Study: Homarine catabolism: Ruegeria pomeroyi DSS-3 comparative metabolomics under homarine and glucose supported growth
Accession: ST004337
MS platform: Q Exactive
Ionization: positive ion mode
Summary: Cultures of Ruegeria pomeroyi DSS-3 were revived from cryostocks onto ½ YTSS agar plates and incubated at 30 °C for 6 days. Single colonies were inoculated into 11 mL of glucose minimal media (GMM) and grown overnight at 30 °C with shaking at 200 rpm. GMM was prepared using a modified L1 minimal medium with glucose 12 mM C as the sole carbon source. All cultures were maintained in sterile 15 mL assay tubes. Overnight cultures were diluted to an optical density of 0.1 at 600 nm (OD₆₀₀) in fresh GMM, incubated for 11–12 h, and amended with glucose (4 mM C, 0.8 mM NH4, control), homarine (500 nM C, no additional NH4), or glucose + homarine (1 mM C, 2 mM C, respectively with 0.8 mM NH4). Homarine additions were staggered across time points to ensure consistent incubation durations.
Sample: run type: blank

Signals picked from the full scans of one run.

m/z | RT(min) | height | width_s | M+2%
375.037 | 11.26 | 3.1e5 | 18 | -
64.017 | 11.47 | 2.2e5 | 11 | -
144.982 | 11.55 | 1.7e6 | 219 | 45
101.071 | 11.55 | 1.0e6 | 4 | -
141.113 | 11.55 | 9.6e5 | 4 | -
73.077 | 11.55 | 4.7e5 | 4 | -
118.065 | 11.55 | 4.4e5 | 36 | -
98.072 | 11.55 | 4.2e5 | 4 | -
156.991 | 11.55 | 4.1e5 | 5 | -
93.074 | 11.55 | 3.0e5 | 4 | -
75.056 | 11.55 | 2.8e5 | 4 | -
102.067 | 11.55 | 2.5e5 | 4 | -
69.045 | 11.55 | 2.5e5 | 5 | -
97.077 | 11.55 | 2.4e5 | 4 | -
117.066 | 11.55 | 2.0e5 | 4 | -
87.056 | 11.55 | 2.0e5 | 4 | -
192.024 | 11.64 | 6.2e5 | 13 | -
60.058 | 11.66 | 2.0e5 | 8 | -
102.055 | 11.68 | 8.0e5 | 11 | -
171.076 | 11.68 | 4.0e5 | 10 | -
64.017 | 11.68 | 2.6e5 | 11 | -
226.038 | 11.68 | 2.4e5 | 14 | -
170.042 | 11.68 | 2.4e5 | 9 | -
339.065 | 11.68 | 2.0e5 | 10 | 16
148.060 | 11.69 | 2.0e7 | 11 | 1
130.050 | 11.69 | 4.1e6 | 11 | 1
84.045 | 11.69 | 2.5e6 | 11 | -
317.083 | 11.69 | 2.2e5 | 10 | 19
64.017 | 11.77 | 2.9e5 | 19 | -
62.061 | 11.80 | 8.6e5 | 234 | -
60.058 | 11.85 | 2.0e5 | 29 | -
61.041 | 11.85 | 1.9e5 | 7 | -
377.146 | 11.86 | 6.5e6 | 15 | 2
372.190 | 11.86 | 1.8e6 | 13 | 2
376.142 | 11.86 | 8.5e5 | 15 | -
371.187 | 11.86 | 2.7e5 | 12 | -
393.120 | 11.88 | 4.9e5 | 16 | -
114.092 | 11.89 | 2.3e5 | 136 | -
346.009 | 11.93 | 5.6e5 | 12 | -
167.023 | 12.33 | 3.0e5 | 10 | -
173.031 | 12.43 | 3.2e5 | 11 | 5
377.146 | 12.69 | 1.6e6 | 13 | 2
372.190 | 12.69 | 6.1e5 | 13 | -
376.142 | 12.69 | 2.2e5 | 13 | -
118.065 | 12.87 | 4.0e5 | 90 | -
64.017 | 12.90 | 2.5e5 | 58 | -
64.017 | 13.05 | 2.7e5 | 32 | -
128.954 | 13.18 | 5.6e5 | 69 | -
101.071 | 13.46 | 3.3e5 | 5 | -
141.113 | 13.46 | 3.0e5 | 4 | -
156.991 | 13.46 | 2.3e5 | 6 | -
114.092 | 13.57 | 1.9e5 | 11 | -
369.050 | 13.58 | 3.6e5 | 14 | -
64.017 | 13.58 | 2.8e5 | 22 | -
141.051 | 13.84 | 2.3e5 | 145 | -
142.939 | 13.96 | 2.5e5 | 13 | -
118.065 | 14.07 | 5.0e5 | 66 | -
114.092 | 14.13 | 2.6e5 | 38 | -
202.997 | 14.16 | 1.9e5 | 19 | -
60.058 | 14.18 | 2.1e5 | 16 | -
137.983 | 14.20 | 2.7e5 | 23 | -
260.001 | 14.20 | 2.3e5 | 20 | -
230.995 | 14.21 | 1.2e6 | 9 | -
252.977 | 14.21 | 2.1e5 | 14 | -
133.028 | 14.23 | 9.2e6 | 10 | 5
248.022 | 14.23 | 4.4e6 | 9 | 9
363.015 | 14.23 | 1.6e6 | 7 | -
478.010 | 14.23 | 1.2e6 | 7 | 18
593.004 | 14.23 | 1.2e6 | 7 | 24
707.998 | 14.23 | 7.4e5 | 7 | 30
822.992 | 14.23 | 3.5e5 | 8 | 40
365.011 | 14.23 | 1.9e5 | 9 | -
244.024 | 14.27 | 4.4e5 | 19 | 17
114.092 | 14.30 | 2.7e5 | 99 | -
142.939 | 14.50 | 2.5e5 | 33 | -
104.071 | 14.63 | 7.1e5 | 237 | -
118.065 | 14.75 | 4.0e5 | 12 | -
62.061 | 15.30 | 6.6e5 | 242 | -
147.100 | 15.31 | 3.4e5 | 98 | -
148.106 | 15.39 | 3.9e6 | 101 | -
74.097 | 15.46 | 6.5e6 | 54 | -
165.132 | 15.49 | 1.0e6 | 99 | -
149.109 | 15.54 | 4.5e5 | 97 | -
118.065 | 15.83 | 4.3e5 | 44 | -
60.058 | 15.96 | 2.1e5 | 123 | -
118.065 | 15.98 | 4.4e5 | 16 | -
114.092 | 16.01 | 2.5e5 | 13 | -
114.092 | 16.20 | 2.2e5 | 4 | -
118.065 | 16.31 | 5.1e5 | 23 | -
114.092 | 16.42 | 2.3e5 | 43 | -
128.954 | 16.70 | 3.4e5 | 511 | -
118.065 | 16.92 | 4.0e5 | 6 | -
118.065 | 17.16 | 4.0e5 | 9 | -
60.058 | 17.18 | 2.4e5 | 54 | -
118.065 | 17.32 | 4.3e5 | 10 | -
100.113 | 17.35 | 2.1e5 | 73 | -
118.065 | 17.53 | 4.3e5 | 11 | -
157.074 | 17.53 | 3.6e5 | 253 | -
60.058 | 17.59 | 2.4e5 | 27 | -
114.092 | 17.59 | 2.4e5 | 23 | -
118.065 | 17.68 | 4.1e5 | 6 | -
60.058 | 17.70 | 2.4e5 | 5 | -
118.065 | 17.76 | 4.1e5 | 4 | -
60.058 | 17.78 | 2.4e5 | 7 | -
118.065 | 17.83 | 4.3e5 | 31 | -
114.092 | 17.86 | 2.3e5 | 9 | -
60.064 | 18.42 | 1.1e6 | 631 | -
87.092 | 18.42 | 6.2e5 | 5 | -
101.071 | 18.42 | 3.4e5 | 7 | -
60.058 | 18.42 | 3.4e5 | 40 | -
156.991 | 18.42 | 3.1e5 | 8 | -
179.035 | 18.42 | 2.9e5 | 4 | -
118.065 | 18.59 | 4.3e5 | 17 | -
60.058 | 18.61 | 2.6e5 | 26 | -
118.065 | 18.81 | 4.6e5 | 15 | -
60.058 | 18.99 | 2.4e5 | 13 | -
92.037 | 19.29 | 2.1e5 | 207 | -
60.058 | 19.32 | 2.5e5 | 12 | -
118.065 | 19.35 | 5.2e5 | 54 | -
114.092 | 19.35 | 2.8e5 | 164 | -
60.058 | 19.42 | 2.4e5 | 10 | -
60.058 | 19.69 | 2.3e5 | 10 | -
60.058 | 19.75 | 2.4e5 | 5 | -
60.058 | 19.86 | 2.4e5 | 6 | -
60.058 | 19.96 | 2.4e5 | 6 | -
118.065 | 20.35 | 4.9e5 | 50 | -
60.058 | 20.45 | 2.6e5 | 50 | -
184.124 | 20.53 | 2.0e5 | 29 | -
124.041 | 20.59 | 2.1e5 | 15 | -
185.127 | 20.62 | 4.5e6 | 30 | -
60.058 | 20.84 | 2.4e5 | 4 | -
122.007 | 20.87 | 1.9e5 | 410 | -
114.092 | 20.91 | 2.9e5 | 27 | -
60.058 | 20.97 | 2.3e5 | 21 | -
60.058 | 21.41 | 2.3e5 | 13 | -
60.058 | 21.73 | 2.2e5 | 19 | -
149.023 | 21.76 | 3.5e5 | 799 | -
60.058 | 21.85 | 2.2e5 | 19 | -
118.065 | 21.92 | 5.3e5 | 93 | -
255.097 | 22.06 | 1.9e5 | 42 | -
60.058 | 22.12 | 2.2e5 | 9 | -
118.065 | 22.26 | 5.2e5 | 8 | -
60.058 | 22.26 | 2.1e5 | 4 | -
118.065 | 22.78 | 5.3e5 | 34 | -
60.058 | 22.83 | 2.2e5 | 24 | -
60.058 | 23.08 | 2.1e5 | 61 | -
101.071 | 23.10 | 2.0e5 | 136 | -
164.067 | 23.11 | 3.0e6 | 596 | 14
139.018 | 23.16 | 1.8e6 | 539 | -
74.061 | 23.19 | 3.1e5 | 17 | -
123.041 | 23.22 | 2.6e6 | 521 | -
197.008 | 23.27 | 2.8e5 | 143 | -
95.050 | 23.32 | 2.0e5 | 24 | -
94.046 | 23.35 | 2.0e5 | 25 | -
74.061 | 23.40 | 4.5e5 | 8 | -
61.049 | 23.46 | 2.5e5 | 4 | -
122.006 | 23.55 | 2.4e5 | 203 | -
75.056 | 23.57 | 3.3e5 | 24 | -
72.081 | 23.57 | 2.5e5 | 16 | -
95.061 | 23.57 | 1.9e5 | 7 | -
118.065 | 23.58 | 2.0e6 | 27 | -
180.044 | 23.58 | 9.5e5 | 189 | -
143.040 | 23.58 | 3.1e5 | 137 | -
212.074 | 23.58 | 2.9e5 | 28 | -
100.076 | 23.58 | 2.7e5 | 6 | -
112.062 | 23.58 | 2.6e5 | 12 | -
87.056 | 23.58 | 2.4e5 | 14 | -
124.041 | 23.62 | 3.4e5 | 223 | -
74.061 | 23.63 | 1.2e6 | 13 | -
100.076 | 23.63 | 2.0e5 | 6 | -
114.092 | 23.65 | 3.8e5 | 165 | -
122.097 | 23.66 | 3.1e5 | 34 | -
116.002 | 23.80 | 2.2e5 | 42 | -
87.056 | 23.88 | 4.2e5 | 19 | -
61.049 | 23.90 | 3.9e5 | 5 | -
83.061 | 23.97 | 5.8e5 | 52 | -
88.076 | 24.02 | 2.6e5 | 40 | -
126.103 | 24.04 | 4.8e5 | 15 | -
114.066 | 24.04 | 2.0e5 | 27 | -
118.065 | 24.05 | 1.1e6 | 19 | -
87.056 | 24.08 | 5.3e5 | 15 | -
97.992 | 24.10 | 1.1e6 | 133 | -
86.061 | 24.21 | 2.2e5 | 30 | -
82.014 | 24.22 | 1.9e5 | 97 | -
141.051 | 24.25 | 1.3e6 | 126 | -
126.103 | 24.25 | 5.2e5 | 6 | -
94.046 | 24.25 | 2.2e5 | 95 | -
114.092 | 24.28 | 4.3e5 | 30 | -
125.038 | 24.28 | 4.0e5 | 349 | -
87.056 | 24.31 | 6.3e5 | 10 | -
88.076 | 24.33 | 3.3e5 | 19 | -
125.038 | 24.34 | 4.0e5 | 20 | -
114.066 | 24.36 | 2.8e5 | 14 | -
74.097 | 24.42 | 6.6e5 | 5 | -
74.097 | 24.47 | 7.0e5 | 6 | -
87.056 | 24.49 | 6.7e5 | 14 | -
143.048 | 24.49 | 2.0e5 | 122 | -
100.025 | 24.52 | 4.8e5 | 70 | -
118.035 | 24.55 | 1.9e5 | 75 | -
111.092 | 24.58 | 4.6e5 | 13 | -
